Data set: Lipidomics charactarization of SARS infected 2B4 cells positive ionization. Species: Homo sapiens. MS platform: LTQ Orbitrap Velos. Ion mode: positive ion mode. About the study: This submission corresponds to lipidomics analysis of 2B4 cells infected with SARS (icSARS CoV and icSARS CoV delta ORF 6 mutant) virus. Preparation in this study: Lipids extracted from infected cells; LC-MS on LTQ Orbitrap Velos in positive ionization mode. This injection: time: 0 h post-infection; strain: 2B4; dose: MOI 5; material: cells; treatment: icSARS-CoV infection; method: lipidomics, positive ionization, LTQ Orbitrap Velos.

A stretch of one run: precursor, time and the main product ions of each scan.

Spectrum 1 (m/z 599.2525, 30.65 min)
582.0677:100 313.2027:59 225.1233:33 339.9143:17 543.3431:7 269.1573:5 580.5942:3

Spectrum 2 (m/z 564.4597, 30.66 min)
564.4528:100 270.2290:84 508.3961:47 546.4366:19 528.3082:11 265.0760:8 254.2393:5 321.1578:3 547.3708:3

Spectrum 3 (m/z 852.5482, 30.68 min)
653.5591:100 184.0198:92 834.6285:27 667.5699:9 654.1803:5 652.6027:4 833.6564:3

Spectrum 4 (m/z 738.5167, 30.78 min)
375.2191:100 720.4901:100 183.9817:64 597.5691:58 364.3160:28 721.4351:27 603.6339:12 378.2416:12 682.4938:12 703.5786:10 475.4351:8 303.3023:8 218.0515:8 185.1154:7 263.3014:7 729.6373:7 498.3365:7 265.2643:7 264.1778:6 679.5059:6 301.2184:6 640.6676:5 360.2667:4 283.1937:4 678.5869:4 680.5586:4 604.4135:4 401.3131:4 602.4963:4 710.9570:4 476.3811:4 647.3769:4 693.7627:4 651.5095:3 486.4902:3 664.4854:3

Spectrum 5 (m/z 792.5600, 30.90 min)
607.5370:100 606.5915:19 605.5306:14 774.5075:6 183.9754:5 608.1973:4 651.5461:3

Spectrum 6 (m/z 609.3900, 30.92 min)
553.3345:100 552.3852:25 298.2824:12 497.2770:8 496.2780:4 554.0574:4 299.2859:4 591.4695:4

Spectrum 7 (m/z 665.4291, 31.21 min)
647.4320:100 609.3425:48 591.3768:11 648.1815:5 553.3452:4 443.2635:3

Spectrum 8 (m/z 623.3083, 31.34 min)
567.2765:100 606.1944:60 267.2007:32 321.9538:16 511.2548:10 568.0004:5 356.9943:3

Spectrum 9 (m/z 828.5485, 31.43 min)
629.5693:100 184.0031:68 643.5653:18 810.5948:14 628.5811:10 627.5539:5

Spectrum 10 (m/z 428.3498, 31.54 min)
355.0143:100 298.9715:84 288.2588:28 410.3699:25 411.2586:24 243.1908:12 311.3170:9 318.8509:9 340.9561:8 309.2167:8 270.2168:7 372.2048:6 316.2987:5 409.3150:5 106.1389:4 185.1169:3

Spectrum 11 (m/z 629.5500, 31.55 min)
341.2483:100 342.2544:48 629.5444:29 343.2635:24 345.2319:24 271.1696:10 289.1777:5 611.4978:5 267.1667:5 573.3472:4 555.4973:3 327.2077:3

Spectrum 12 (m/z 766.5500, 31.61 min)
183.9964:100 625.5157:65 748.5574:44 403.2737:32 749.5096:28 364.2220:25 406.2559:22 184.9893:18 706.4902:9 668.4978:7 185.9909:7 388.3298:7 377.2521:5 375.1924:5 581.6308:5 526.3936:4 409.3543:4 392.3675:4 495.4071:4 707.5345:4 626.5002:3 679.4551:3
